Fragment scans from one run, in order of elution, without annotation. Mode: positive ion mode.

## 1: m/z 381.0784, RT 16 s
105.0341:0.04
116.0705:0.49
117.0745:0.04
144.1004:0.03
145.0480:0.03
152.1042:0.03
160.0741:0.02
173.0290:0.03
176.0670:0.03
201.0108:0.02
202.0909:0.02
203.0524:0.02
203.0799:0.03
220.0971:0.04
221.1268:0.02
233.0530:0.02
241.1550:0.05
291.0044:0.02
291.0366:0.02
335.0560:0.02
338.1172:0.02
379.1625:0.03
381.0791:1.00

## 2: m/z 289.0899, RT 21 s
81.0309:0.02
116.0740:0.02
127.0094:0.02
127.0383:0.25
133.0582:0.02
144.1028:0.18
145.1042:0.03
152.0504:0.02
175.0327:0.04
185.0422:0.05
186.0642:0.02
187.0401:0.04
193.0506:0.02
200.0715:0.02
201.0546:0.02
201.0949:0.02
202.9858:0.02
203.0547:0.18
229.0866:0.22
230.0914:0.06
230.1200:0.06
243.0468:0.05
244.1390:0.02
251.0746:0.02
266.0676:0.02
274.0931:0.04
275.0833:0.04
289.0914:1.00

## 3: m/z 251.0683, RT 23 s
79.0403:0.04
85.0280:0.10
105.0360:0.06
124.9473:0.04
124.9903:0.08
127.0391:0.04
128.0455:0.06
137.0594:0.06
140.0146:0.04
145.0538:0.05
154.9645:0.05
162.0914:0.04
168.9986:0.04
179.0194:0.04
183.0473:0.05
186.0204:0.06
188.0594:0.06
194.0412:0.04
205.0155:0.05
205.1089:0.07
207.0555:0.04
217.0508:0.04
225.0363:0.05
229.0875:0.07
230.0931:0.05
243.0255:0.04
245.0433:0.04
251.0673:1.00

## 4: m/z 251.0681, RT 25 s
87.0436:0.03
91.0740:0.03
95.0120:0.03
102.9519:0.03
105.0722:0.02
126.0166:0.03
129.0209:0.02
162.0915:0.11
163.0417:0.03
163.1060:0.03
168.9836:0.04
170.0335:0.03
174.9746:0.03
179.1183:0.03
186.0218:0.11
187.0246:0.04
195.0616:0.03
197.0565:0.04
199.0261:0.03
204.9956:0.03
206.0398:0.05
207.0551:0.03
215.0723:0.04
229.0430:0.03
229.0762:0.03
233.1666:0.09
239.0843:0.03
251.0687:1.00

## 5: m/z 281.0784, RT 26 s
85.0271:0.34
86.0944:0.10
97.0275:0.09
105.0573:0.08
113.0221:0.07
119.0866:0.12
126.0010:0.08
127.0424:0.26
129.0546:0.12
132.1003:0.13
139.0036:0.10
145.0481:0.43
149.0267:0.07
152.0578:0.18
154.0833:0.08
160.9839:0.10
163.0587:0.16
166.0175:0.08
180.0893:0.09
181.0665:0.10
185.0552:0.09
214.0423:0.08
245.0359:0.09
247.0805:0.13
258.0768:0.25
265.2493:0.07
266.0491:0.10
281.0801:1.00

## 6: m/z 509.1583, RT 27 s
136.0620:0.09
177.0521:0.09
229.0883:0.14
245.1199:0.05
251.0682:0.51
252.0728:0.08
259.0936:0.04
260.1006:0.05
265.0851:0.11
268.1022:0.05
269.0806:0.13
281.0800:1.00
282.0827:0.19
283.0835:0.07
289.0915:0.16
299.0896:0.18
300.0919:0.08

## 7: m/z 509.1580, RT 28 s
136.0629:0.09
177.0583:0.06
229.0875:0.09
251.0684:0.43
252.0717:0.08
260.1003:0.04
265.0855:0.05
268.1059:0.09
269.0798:0.08
281.0782:1.00
282.0829:0.21
289.0875:0.12
299.0887:0.23
300.1003:0.05

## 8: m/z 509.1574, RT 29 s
136.0622:0.10
177.0545:0.06
251.0686:0.38
252.0710:0.05
259.0994:0.04
261.1017:0.04
265.0847:0.04
268.1064:0.06
269.0806:0.09
281.0795:1.00
282.0842:0.16
289.0923:0.12
299.0919:0.23

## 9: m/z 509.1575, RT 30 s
136.0620:0.17
177.0556:0.10
229.0889:0.07
245.1232:0.06
251.0683:0.42
252.0720:0.06
268.1036:0.13
269.0767:0.07
281.0781:1.00
282.0823:0.15
289.0887:0.19
299.0894:0.16
300.0933:0.05

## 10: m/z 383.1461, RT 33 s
117.0575:0.13
120.0799:0.19
121.0634:0.22
130.0627:0.25
139.0414:0.24
145.0502:0.14
152.1080:0.31
153.1122:0.23
157.0759:0.18
158.0596:0.14
175.0854:0.27
176.0887:0.13
203.0549:0.16
203.0810:0.37
209.0756:0.15
217.1005:0.24
220.1153:0.16
221.0886:0.48
222.0941:0.12
229.0867:0.24
257.0779:0.23
263.1046:0.45
264.1055:0.17
271.0954:0.21
313.0955:0.12
313.1428:1.00
365.1333:0.30
383.1482:0.94

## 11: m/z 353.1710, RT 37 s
85.0287:0.06
148.0765:0.37
160.0756:0.87
161.0803:0.09
191.1164:0.13
310.1282:0.31
322.1307:0.30
323.1334:0.06
353.1727:1.00

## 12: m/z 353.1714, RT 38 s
85.0289:0.04
148.0766:0.31
160.0749:1.00
161.0784:0.13
191.1148:0.07
310.1301:0.20
311.1356:0.04
322.1289:0.29
353.1727:0.73

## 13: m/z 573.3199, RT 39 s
81.0311:0.29
125.0572:0.26
147.1154:0.04
183.1021:0.08
188.0738:0.05
205.0948:0.07
229.0899:0.09
243.1723:0.22
251.0696:0.06
259.0925:0.06
297.1089:0.04
327.1597:0.25
328.1627:0.09
337.0533:0.08
345.2408:1.00
346.2420:0.18
349.1427:0.45
350.1483:0.06

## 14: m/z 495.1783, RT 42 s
120.0800:0.04
166.0892:0.05
188.0706:0.05
229.0872:0.09
251.0704:0.30
252.0686:0.10
265.0844:1.00
266.0879:0.13
267.1003:0.37
269.0767:0.04
285.1087:0.08
289.0864:0.04

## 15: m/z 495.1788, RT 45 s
120.0791:0.06
166.0862:0.05
177.0571:0.05
229.0863:0.19
245.1191:0.05
251.0680:0.29
252.0687:0.07
261.0568:0.04
265.0846:1.00
266.0886:0.17
267.0451:0.06
267.1001:0.54
268.0986:0.10
269.0821:0.12
327.1615:0.06
386.1017:0.05

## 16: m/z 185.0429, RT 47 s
87.9449:0.07
111.0085:0.07
114.9558:0.11
126.0094:0.08
128.0228:0.07
129.0709:0.12
134.9975:0.07
141.9590:0.07
142.9624:0.10
143.9986:0.06
152.0474:0.07
154.1151:0.08
156.0395:0.10
157.0072:0.07
157.0638:0.11
160.9771:0.08
161.0339:0.24
161.9718:0.07
169.0673:0.07
169.1153:0.09
170.0425:0.41
171.0493:0.08
172.0465:0.07
172.0890:0.11
174.0566:0.08
179.0444:0.15
182.0515:0.13
185.0422:1.00

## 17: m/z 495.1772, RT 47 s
150.0933:0.05
229.0842:0.06
251.0694:0.23
252.0733:0.05
265.0862:1.00
266.0887:0.17
267.1000:0.45
268.1028:0.05
269.0780:0.05
327.1616:0.09

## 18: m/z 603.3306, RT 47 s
81.0310:0.18
125.0568:0.14
147.1231:0.07
203.1773:0.12
229.0526:0.09
229.0851:0.09
243.0484:0.07
243.1721:0.28
244.1718:0.13
249.0632:0.10
259.0937:0.12
281.0822:0.10
283.0825:0.09
287.0682:0.09
287.1126:0.23
289.0865:0.31
289.1294:0.14
299.0894:0.10
321.0797:0.12
327.1609:0.39
328.1624:0.07
337.0672:0.07
345.2386:1.00
346.2463:0.16
349.1392:0.68
358.0922:0.08
361.0461:0.11
377.1171:0.07

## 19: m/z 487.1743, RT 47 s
120.0805:0.05
166.0860:0.09
189.0544:0.10
205.0492:0.06
217.0495:0.05
227.0700:0.04
229.0503:0.08
229.0872:0.25
230.0898:0.05
243.1014:0.14
245.1181:0.09
259.0968:1.00
260.1005:0.19

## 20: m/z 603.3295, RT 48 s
81.0306:0.10
125.0572:0.21
152.0791:0.08
159.1061:0.08
173.0994:0.08
177.0537:0.09
184.1045:0.07
188.0696:0.10
205.0914:0.09
229.0852:0.11
239.0704:0.10
243.1740:0.50
244.1662:0.08
281.0749:0.08
287.1145:0.23
289.0527:0.07
289.0894:0.40
289.1209:0.19
299.0835:0.08
327.1606:0.35
329.1629:0.08
335.0763:0.15
337.0580:0.14
345.2416:1.00
346.2451:0.20
349.1414:0.46
350.1436:0.11
419.1969:0.07

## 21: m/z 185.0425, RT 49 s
89.9622:0.10
97.0290:0.10
106.0260:0.12
112.0221:0.10
114.9616:0.09
115.0571:0.09
117.0563:0.09
130.0702:0.09
131.0509:0.19
138.0908:0.09
140.0716:0.09
141.9639:0.24
142.9583:0.15
150.0564:0.14
152.0280:0.19
155.0270:0.10
156.0721:0.10
159.9697:0.11
161.0358:0.13
161.9728:0.09
164.0414:0.09
170.0431:0.45
170.9926:0.09
175.9274:0.09
176.0654:0.11
178.0639:0.10
179.0454:0.27
185.0429:1.00

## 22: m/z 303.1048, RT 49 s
85.0379:0.08
85.0600:0.07
86.0921:0.07
105.0321:0.13
109.0999:0.08
114.9447:0.07
127.0489:0.07
137.0236:0.08
145.0238:0.08
149.0549:0.07
159.0405:0.07
169.0583:0.08
175.0357:0.10
212.9820:0.09
216.0273:0.07
216.0822:0.10
229.0851:0.14
245.1137:0.14
256.0742:0.11
259.0958:0.34
262.0768:0.18
262.9620:0.08
263.0614:0.08
272.0614:0.08
281.0742:0.41
290.0809:0.28
301.1267:0.69
303.1059:1.00

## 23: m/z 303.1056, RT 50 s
79.9035:0.05
84.0792:0.04
85.0260:0.05
121.0664:0.05
125.0626:0.08
127.0393:0.05
133.1077:0.05
139.0262:0.05
140.0727:0.05
142.0897:0.05
173.0596:0.04
182.0778:0.07
204.1366:0.05
213.0490:0.05
229.0930:0.09
243.0979:0.06
245.1184:0.12
248.0620:0.05
256.0596:0.06
259.0931:0.22
271.0667:0.06
281.0815:0.06
282.0724:0.07
290.0807:0.13
293.1114:0.07
301.1287:0.41
301.2455:0.05
303.1058:1.00

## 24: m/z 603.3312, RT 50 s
81.0331:0.14
81.0737:0.17
124.9911:0.11
125.0585:0.48
188.0685:0.21
200.0917:0.11
205.0969:0.14
217.0459:0.20
229.0822:0.15
243.1678:0.26
245.1188:0.11
259.0962:0.19
269.0826:0.10
281.0787:0.26
284.0763:0.16
287.0748:0.13
287.1090:0.27
289.0893:0.35
289.1330:0.13
327.1636:0.22
328.1565:0.13
337.0525:0.28
345.2422:1.00
346.2399:0.23
349.1409:0.99
369.1097:0.10
371.1133:0.12
401.0699:0.11

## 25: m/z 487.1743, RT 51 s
189.0544:0.09
205.0499:0.05
229.0479:0.07
229.0865:0.20
230.0893:0.04
243.1017:0.16
245.1169:0.10
259.0960:1.00
260.0993:0.20

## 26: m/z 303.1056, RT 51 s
85.0255:0.13
131.0506:0.14
137.0227:0.08
144.0509:0.13
157.1344:0.08
165.0545:0.08
168.0341:0.09
185.0938:0.13
188.0790:0.14
195.0423:0.14
216.0716:0.09
229.0418:0.09
243.0768:0.16
243.1066:0.12
245.1133:0.10
256.0882:0.08
259.1006:0.17
259.9922:0.09
260.0672:0.09
260.0987:0.10
267.0565:0.09
272.0542:0.11
273.0749:0.14
281.0760:0.28
290.0821:0.28
294.0469:0.09
301.1281:0.61
303.1078:1.00

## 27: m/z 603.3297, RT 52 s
81.0312:0.08
116.0725:0.06
125.0577:0.11
163.1496:0.06
183.0992:0.07
188.0691:0.06
189.0370:0.06
205.1006:0.10
243.0486:0.11
243.1707:0.29
244.1766:0.07
249.0511:0.07
259.0945:0.10
281.0761:0.08
287.1103:0.32
289.0900:0.49
327.1687:0.09
328.1537:0.07
331.1210:0.05
337.0517:0.20
343.2162:0.07
345.2384:1.00
346.2427:0.16
349.1424:0.64
350.1589:0.07
360.1155:0.06
419.1605:0.06
420.1201:0.08

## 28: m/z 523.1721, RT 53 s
85.0275:0.09
97.0215:0.08
118.0640:0.08
143.0750:0.07
188.0711:0.57
205.0981:0.65
206.1015:0.07
207.0640:0.09
229.0909:0.23
231.0988:0.09
243.0486:0.09
245.1198:0.33
246.1182:0.08
259.0960:0.42
260.0989:0.12
261.0595:0.17
265.0858:1.00
266.0897:0.18
267.1004:0.33
268.1044:0.08
269.0652:0.10
281.0782:0.65
282.0852:0.10
286.1096:0.09
287.1106:0.09
289.0858:0.16
299.0901:0.27
371.0322:0.08

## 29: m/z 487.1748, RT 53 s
189.0545:0.04
217.0504:0.05
227.0699:0.05
229.0490:0.08
229.0861:0.25
243.1027:0.13
245.1167:0.10
259.0968:1.00
260.0996:0.19

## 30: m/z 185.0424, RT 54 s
83.0798:0.12
93.9595:0.13
97.9938:0.24
98.9712:0.13
113.9647:0.26
115.0555:0.15
117.9798:0.28
126.0096:0.22
134.0195:0.18
139.9976:0.16
143.9614:0.25
145.0222:0.14
148.0238:0.15
148.0794:0.11
152.0302:0.18
153.9862:0.22
155.0345:0.15
160.9704:0.09
161.0343:0.72
169.1229:0.14
170.0427:1.00
171.0740:0.15
178.9657:0.17
179.0289:0.11
182.0490:0.09
183.0495:0.16
183.0833:0.16
185.0426:0.90

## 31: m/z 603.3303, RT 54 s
81.0308:0.24
125.0578:0.40
145.0480:0.07
163.1503:0.12
188.0740:0.07
205.0988:0.08
211.0733:0.09
220.9924:0.08
229.0847:0.08
243.1735:0.49
259.0958:0.09
271.0910:0.11
274.1834:0.09
284.0736:0.08
287.0814:0.13
287.1116:0.67
289.0881:0.43
289.1245:0.12
290.0882:0.13
290.1729:0.08
304.0748:0.07
311.0304:0.07
327.1602:0.48
328.1673:0.09
345.2408:1.00
346.2461:0.26
349.1424:0.79
367.1496:0.08

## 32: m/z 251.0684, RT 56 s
83.0152:0.02
83.0475:0.03
85.0259:0.02
87.0323:0.03
98.9736:0.01
105.0325:0.06
112.9905:0.02
125.0547:0.02
128.9736:0.03
136.0636:0.02
149.0599:0.02
158.9973:0.02
162.0947:0.03
166.0911:0.03
168.9917:0.03
174.0276:0.02
177.0174:0.02
190.0967:0.02
193.0752:0.02
195.0710:0.08
199.0365:0.05
203.0778:0.03
209.0021:0.03
215.0811:0.03
231.0958:0.02
233.1038:0.03
234.0604:0.02
251.0686:1.00

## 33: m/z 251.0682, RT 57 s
81.0681:0.02
84.0815:0.02
85.0274:0.04
105.0337:0.08
106.0622:0.01
114.9723:0.02
119.0883:0.01
121.0660:0.01
151.1198:0.02
153.0498:0.01
156.0778:0.02
163.0760:0.03
175.0733:0.02
177.0578:0.04
179.0639:0.01
190.0988:0.01
195.0663:0.02
197.0439:0.02
198.0417:0.02
201.0164:0.01
204.0303:0.02
206.9825:0.01
214.0340:0.02
214.0745:0.02
233.1664:0.02
249.0047:0.01
251.0675:1.00

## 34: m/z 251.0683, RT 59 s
74.9753:0.01
95.0891:0.02
101.0230:0.01
105.0349:0.05
111.0097:0.01
113.0554:0.01
127.0372:0.01
129.0200:0.01
130.0165:0.01
141.0559:0.01
152.0402:0.01
157.9931:0.01
159.0281:0.01
163.0305:0.02
163.9877:0.02
182.0784:0.01
186.1206:0.02
199.8833:0.01
203.0537:0.01
207.0584:0.01
207.0845:0.01
216.2316:0.01
230.0856:0.01
233.0825:0.01
235.1045:0.01
237.0327:0.01
247.0495:0.01
251.0688:1.00

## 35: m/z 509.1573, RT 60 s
185.0409:0.04
229.0867:0.07
251.0677:0.57
252.0780:0.05
265.0849:0.09
269.0825:0.11
270.0814:0.04
281.0795:1.00
282.0811:0.17
299.0891:0.22

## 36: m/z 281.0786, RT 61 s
85.0283:0.16
98.9763:0.05
101.0592:0.05
103.0750:0.10
120.0792:0.06
124.0340:0.06
129.0200:0.11
130.0670:0.05
145.0341:0.09
157.0824:0.07
158.0286:0.07
163.0596:0.12
177.0890:0.09
187.0821:0.06
198.0793:0.06
201.0994:0.06
211.0748:0.05
220.0755:0.07
228.9319:0.05
231.0900:0.05
247.0806:0.11
249.1564:0.08
258.0858:0.06
261.0761:0.05
265.1217:0.09
268.1217:0.06
272.0747:0.05
281.0782:1.00

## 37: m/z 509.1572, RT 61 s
185.0430:0.04
229.0832:0.05
251.0688:0.46
252.0725:0.07
259.0995:0.05
265.0836:0.09
269.0769:0.10
281.0791:1.00
282.0820:0.14
299.0880:0.20
300.0914:0.05

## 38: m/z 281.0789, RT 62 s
85.0256:0.06
98.9719:0.06
105.0326:0.06
115.0553:0.06
119.0359:0.07
129.0558:0.06
133.0516:0.06
153.0604:0.06
157.0495:0.06
166.9877:0.06
187.0055:0.07
209.0682:0.09
219.0204:0.06
233.1010:0.06
241.0681:0.06
242.0768:0.09
247.0829:0.15
248.0590:0.06
248.9791:0.06
249.8287:0.06
259.0810:0.07
261.0239:0.07
263.2456:0.07
264.1063:0.06
266.0725:0.07
270.0932:0.06
279.1562:0.07
281.0808:1.00

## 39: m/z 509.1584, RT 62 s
185.0423:0.08
229.0845:0.09
243.1726:0.04
245.1182:0.04
251.0680:0.46
252.0748:0.09
265.0861:0.12
269.0777:0.09
281.0785:1.00
282.0835:0.21
299.0892:0.31
300.0940:0.07
345.2428:0.07

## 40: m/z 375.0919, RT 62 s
105.0329:0.09
127.0392:1.00
128.0429:0.08
145.0477:0.05
147.0465:0.04
151.0369:0.09
214.0567:0.05
289.0534:0.15
290.0598:0.05
375.0919:0.30

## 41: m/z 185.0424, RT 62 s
75.0431:0.09
88.8866:0.09
118.0623:0.08
122.0657:0.07
123.0789:0.06
125.0077:0.08
128.0676:0.08
129.0676:0.08
131.0830:0.07
141.9558:0.08
142.0707:0.12
142.9591:0.08
143.0230:0.12
143.0488:0.06
144.0784:0.08
145.0531:0.09
151.1182:0.08
152.0278:0.08
159.9673:0.09
160.9749:0.10
167.0794:0.07
167.1084:0.07
168.0600:0.13
169.0609:0.08
170.0433:0.17
173.0302:0.10
182.0519:0.28
185.0444:1.00

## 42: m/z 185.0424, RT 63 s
100.9322:0.09
111.0777:0.09
114.9659:0.07
116.0726:0.13
118.0669:0.16
137.9662:0.08
139.9664:0.08
140.0157:0.14
140.0742:0.15
142.9612:0.09
146.0582:0.22
149.0958:0.13
152.0319:0.10
156.0629:0.09
157.0680:0.11
160.9699:0.12
161.0367:0.44
161.9729:0.10
163.0481:0.07
166.0927:0.14
170.0455:0.26
179.0471:0.26
183.1759:0.04
185.0418:1.00

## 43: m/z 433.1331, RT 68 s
118.0652:0.05
144.0791:0.05
146.0604:0.25
151.0778:0.04
159.0909:0.07
188.0714:1.00
189.0739:0.19
205.0985:0.66
206.1036:0.05
229.0874:0.06
268.0829:0.05
431.1489:0.04
433.1318:0.62

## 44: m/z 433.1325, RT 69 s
144.0801:0.09
146.0602:0.26
159.0911:0.04
188.0708:1.00
189.0751:0.15
205.0986:0.68
206.1048:0.07
431.1933:0.04
433.1312:0.32

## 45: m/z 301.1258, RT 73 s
85.0287:0.03
86.0301:0.03
86.0956:0.05
91.0385:0.03
116.0724:0.02
121.0652:0.02
125.0972:0.02
137.0687:0.03
140.0707:0.05
143.0313:0.02
145.0494:0.02
147.0751:0.03
148.0490:0.03
175.0418:0.06
176.0424:0.02
182.0787:0.03
183.0755:0.02
187.0748:0.04
213.1572:0.03
227.1626:0.02
228.0331:0.02
229.0852:0.03
231.0998:0.04
239.0336:0.02
245.1106:0.02
247.0911:0.02
259.0939:0.02
301.1256:1.00

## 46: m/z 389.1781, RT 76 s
117.0332:0.12
127.0399:0.09
140.0720:0.04
145.0279:0.36
177.0546:1.00
178.0580:0.08
188.0706:0.05
303.1057:0.07
387.1268:0.14
387.1611:0.10
389.1792:0.92

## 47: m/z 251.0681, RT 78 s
82.0369:0.10
86.0329:0.06
93.0470:0.09
98.9790:0.06
99.0453:0.06
109.0304:0.07
110.9750:0.06
127.0367:0.20
128.0470:0.07
143.0543:0.09
158.0289:0.07
162.1041:0.08
166.0834:0.06
171.0318:0.06
175.0707:0.06
177.0631:0.14
179.0569:0.11
190.0481:0.25
191.0570:0.08
205.0751:0.06
207.0905:0.06
215.0759:0.07
219.1464:0.07
221.1189:0.06
225.1014:0.10
249.0037:0.07
249.1360:0.09
251.0669:1.00

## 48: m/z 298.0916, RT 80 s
105.0336:1.00
106.0363:0.10
136.0628:0.28
166.0837:0.19
212.0929:0.06
298.0907:0.40

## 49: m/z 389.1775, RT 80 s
117.0335:0.07
145.0286:0.26
149.0591:0.08
177.0545:1.00
178.0577:0.08
303.1039:0.04
387.0894:0.04
387.1547:0.07
389.1782:0.41

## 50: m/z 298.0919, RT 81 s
105.0332:1.00
106.0365:0.06
136.0616:0.72
137.0617:0.05
166.0840:0.06
175.0403:0.04
298.0913:0.17

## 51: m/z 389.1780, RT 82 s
127.0409:0.05
142.0865:0.05
144.0805:0.05
145.0282:0.20
145.0484:0.04
149.0583:0.05
177.0546:1.00
178.0578:0.11
225.1539:0.04
303.1046:0.08
387.1262:0.21
389.1783:0.69

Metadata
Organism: Citrus sinensis
Acquired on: maXis 4G
Preparation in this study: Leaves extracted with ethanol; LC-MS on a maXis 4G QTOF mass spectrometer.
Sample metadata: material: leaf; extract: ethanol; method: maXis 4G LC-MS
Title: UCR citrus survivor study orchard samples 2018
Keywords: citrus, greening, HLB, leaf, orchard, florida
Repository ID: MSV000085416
